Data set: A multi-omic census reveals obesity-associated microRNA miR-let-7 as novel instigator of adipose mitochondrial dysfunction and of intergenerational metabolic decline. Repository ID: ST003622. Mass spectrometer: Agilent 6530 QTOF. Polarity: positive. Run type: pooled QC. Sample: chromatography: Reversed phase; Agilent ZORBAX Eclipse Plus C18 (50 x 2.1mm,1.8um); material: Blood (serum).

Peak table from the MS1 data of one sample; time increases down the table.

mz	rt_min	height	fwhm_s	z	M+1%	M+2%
790.422	7.98	9.3e2	9	1	43	-
459.278	7.98	8.7e2	3	-	-	-
435.327	7.98	7.9e2	2	-	-	-
659.470	7.98	7.4e2	9	-	-	-
391.285	7.99	1.5e3	7	-	-	-
405.282	7.99	1.1e3	3	1	32	-
634.449	7.99	7.8e2	14	-	-	-
429.316	7.99	2.7e3	3	1	31	-
122.053	7.99	2.0e3	25	-	-	-
401.263	7.99	1.9e3	3	-	-	-
458.272	7.99	1.6e3	16	-	-	-
184.985	7.99	1.3e3	9	-	-	-
121.170	7.99	7.1e2	7	-	-	-
355.271	7.99	6.9e2	2	-	-	-
357.240	8.00	3.6e3	2	1	25	-
401.268	8.00	2.4e3	2	-	-	-
195.123	8.00	1.1e3	7	-	-	-
923.010	8.00	9.0e2	4	-	-	-
407.333	8.00	9.0e2	2	-	-	-
128.151	8.00	1.2e3	7	-	-	-
722.498	8.00	1.1e3	16	-	-	-
438.376	8.01	9.2e2	4	-	-	-
394.346	8.01	9.0e2	6	-	-	-
481.228	8.01	6.8e2	5	-	-	-
447.344	8.01	3.2e3	8	1	31	-
394.352	8.01	1.2e3	4	-	-	-
239.150	8.01	9.3e2	6	-	-	-
615.457	8.01	8.9e2	3	1	52	-
810.554	8.01	7.4e2	6	-	-	-
496.345	8.01	6.8e2	4	-	-	-
663.448	8.02	2.1e3	11	1	51	-
391.276	8.02	1.4e3	8	-	-	-
130.157	8.02	1.3e3	3	-	-	-
405.288	8.02	1.3e3	3	1	37	-
167.033	8.02	1.3e3	5	-	-	-
894.484	8.02	9.4e2	5	-	-	-
637.464	8.02	6.8e2	6	-	-	-
85.101	8.02	4.1e3	10	-	-	-
158.154	8.02	2.2e3	2	-	-	-
480.232	8.02	1.5e3	9	1	36	-
114.066	8.02	1.3e3	11	-	-	-
766.525	8.02	1.0e3	16	-	-	-
615.452	8.02	7.7e2	7	-	-	-
482.396	8.02	7.7e2	9	-	-	-
333.295	8.02	6.8e2	6	-	-	-
422.321	8.03	2.5e3	14	-	-	-
57.070	8.03	1.7e3	12	-	-	-
678.473	8.03	9.4e2	18	-	-	-
350.324	8.04	1.5e3	6	-	-	-
239.148	8.04	6.8e2	3	-	-	-
385.292	8.06	1.3e3	3	-	-	-
458.280	8.06	6.8e2	2	-	-	-
394.346	8.06	9.0e2	4	-	-	-
383.202	8.06	7.9e2	2	-	-	-
352.336	8.07	1.1e3	20	-	-	-
391.277	8.07	8.3e2	3	-	-	-
261.126	8.08	1.2e3	3	-	-	-
341.261	8.08	1.2e3	2	-	-	-
664.449	8.08	8.9e2	6	-	-	-
447.338	8.08	1.9e3	5	-	-	-
426.303	8.09	8.0e2	5	-	-	-
391.280	8.10	9.1e2	6	-	-	-
273.163	8.11	8.1e2	9	-	-	-
923.002	8.11	1.0e3	6	-	-	-
355.279	8.12	1.9e3	16	-	-	-
104.106	8.15	2.3e3	9	-	-	-
838.833	8.15	1.1e3	3	-	-	-
702.858	8.15	1.7e3	5	-	-	-
509.280	8.15	1.6e3	7	-	-	-
770.843	8.15	1.4e3	6	-	-	-
485.186	8.16	1.8e3	15	-	-	-
906.816	8.16	1.3e3	5	-	-	-
399.302	8.16	1.1e3	8	-	-	-
144.982	8.16	1.0e3	3	-	-	-
634.869	8.16	2.0e3	5	-	-	-
566.884	8.17	2.4e3	5	-	-	-
294.936	8.17	1.9e3	6	-	-	-
144.980	8.17	1.4e3	4	-	-	-
974.804	8.17	1.3e3	4	-	-	-
430.911	8.17	3.1e3	5	-	-	-
838.827	8.17	1.4e3	2	-	-	-
216.921	8.17	1.1e3	6	-	-	-
135.002	8.17	1.0e3	8	-	-	-
1042.780	8.17	9.2e2	2	-	-	-
362.923	8.18	3.0e3	6	1	11	-
498.898	8.18	2.6e3	5	-	-	-
899.433	8.18	2.2e3	7	1	55	-
455.303	8.18	1.6e3	10	-	-	-
997.685	8.18	1.1e3	6	1	80	31
941.694	8.18	1.0e3	9	-	-	-
983.702	8.18	7.4e2	6	1	62	-
337.156	8.18	7.7e2	5	-	-	-
447.902	8.19	1.4e3	1	-	-	-
515.884	8.19	1.3e3	1	-	-	-
379.915	8.19	1.0e3	3	-	-	-
651.863	8.19	9.1e2	1	-	-	-
583.874	8.19	8.2e2	2	-	-	-
619.435	8.20	7.2e2	2	-	-	-
311.925	8.20	1.6e3	2	-	-	-
396.901	8.20	9.7e2	1	-	-	-
727.450	8.20	7.4e2	4	-	-	-
260.930	8.21	2.5e3	2	-	-	-
175.953	8.21	2.5e3	3	-	-	-
181.949	8.21	2.0e3	2	-	-	-
413.892	8.21	1.3e3	2	-	-	-
331.093	8.21	1.1e3	1	-	-	-
686.432	8.21	7.9e2	8	-	-	-
385.285	8.21	7.8e2	6	-	-	-
663.457	8.21	7.3e2	4	-	-	-
227.123	8.21	2.8e3	11	-	-	-
277.919	8.21	2.4e3	1	-	-	-
430.888	8.21	1.3e3	1	-	-	-
332.860	8.22	1.2e3	2	-	-	-
620.417	8.22	7.7e2	6	-	-	-
771.488	8.22	6.9e2	4	-	-	-
162.905	8.22	3.7e3	2	-	-	-
455.305	8.22	1.9e3	4	-	-	-
261.127	8.23	2.3e3	5	-	-	-
165.923	8.23	1.9e3	1	-	-	-
233.911	8.23	1.3e3	2	-	-	-
685.430	8.23	1.3e3	12	-	-	-
173.076	8.23	1.3e3	3	-	-	-
531.380	8.23	1.2e3	3	1	43	-
575.407	8.23	9.6e2	3	-	-	-
619.431	8.23	6.9e2	2	-	-	-
82.945	8.23	3.1e3	2	-	-	-
218.917	8.24	1.9e3	2	-	-	-
399.306	8.24	1.9e3	4	-	-	-
487.352	8.24	1.2e3	3	-	-	-
941.694	8.24	9.2e2	3	1	56	-
997.677	8.24	7.6e2	3	-	-	-
379.111	8.24	3.3e3	1	-	-	-
447.099	8.24	2.1e3	1	-	-	-
901.414	8.24	1.6e3	2	-	-	-
135.003	8.24	1.0e3	2	-	-	-
343.129	8.25	3.5e3	2	-	-	-
692.826	8.25	1.6e3	1	-	-	-
488.866	8.25	1.5e3	1	-	-	-
828.801	8.25	1.2e3	1	-	-	-
515.082	8.25	1.1e3	1	-	-	-
896.794	8.25	9.6e2	2	-	-	-
479.099	8.25	9.3e2	2	-	-	-
1032.759	8.25	8.9e2	2	-	-	-
447.900	8.25	7.8e2	2	-	-	-
104.106	8.26	1.9e3	9	-	-	-
443.324	8.26	1.5e3	2	-	-	-
635.876	8.26	1.2e3	4	-	-	-
907.826	8.26	7.9e2	3	-	-	-
118.122	8.26	6.8e2	2	-	-	-
64.102	8.27	1.2e3	2	-	-	-
215.123	8.28	3.1e3	4	1	21	-
703.865	8.28	9.6e2	5	1	57	-
609.282	8.28	8.1e2	4	-	-	-
582.862	8.28	1.3e3	6	-	-	-
922.799	8.28	1.0e3	8	-	-	-
355.154	8.28	1.0e3	2	-	-	-
514.879	8.28	1.0e3	2	-	-	-
399.305	8.28	9.4e2	4	-	-	-
567.892	8.28	8.4e2	1	-	-	-
786.826	8.29	9.2e2	6	-	-	-
854.808	8.29	6.8e2	10	-	-	-
493.122	8.29	4.2e3	4	1	26	13
629.096	8.29	2.6e3	3	1	23	-
765.071	8.29	1.4e3	4	-	-	-
833.056	8.29	1.4e3	3	-	-	-
1037.021	8.29	9.1e2	3	-	-	-
242.925	8.30	3.8e3	7	-	-	-
697.089	8.30	1.8e3	3	-	-	-
149.128	8.30	1.2e3	7	-	-	-
997.697	8.30	7.4e2	3	-	-	-
561.109	8.31	3.3e3	3	1	23	-
242.927	8.31	3.0e3	7	-	-	-
697.082	8.31	1.9e3	4	1	30	-
446.888	8.31	1.3e3	8	-	-	-
650.850	8.31	1.0e3	9	-	-	-
718.838	8.31	9.5e2	9	-	-	-
691.302	8.31	9.2e2	3	-	-	-
373.121	8.31	9.2e2	2	-	-	-
969.029	8.31	8.7e2	4	1	48	-
310.912	8.31	8.6e2	5	-	-	-
106.951	8.31	9.8e2	7	-	-	-
467.168	8.32	9.6e2	1	-	-	-
990.783	8.32	8.3e2	4	-	-	-
526.430	8.32	7.0e2	4	-	-	-
399.181	8.32	2.2e3	2	-	-	-
915.405	8.32	6.9e2	4	-	-	-
273.167	8.33	1.8e3	4	-	-	-
339.158	8.33	1.7e3	2	-	-	-
482.401	8.33	7.2e2	3	-	-	-
103.130	8.33	7.1e2	2	-	-	-
443.322	8.33	1.3e3	2	-	-	-
378.901	8.33	1.3e3	9	-	-	-
443.209	8.34	1.7e3	2	-	-	-
575.126	8.34	1.4e3	4	-	-	-
394.352	8.34	8.4e2	5	-	-	-
130.158	8.34	4.2e3	4	1	14	-
439.151	8.34	3.0e3	2	1	31	-
507.137	8.34	2.5e3	3	1	36	-
421.219	8.34	2.4e3	2	-	-	-
182.190	8.34	2.1e3	3	-	-	-
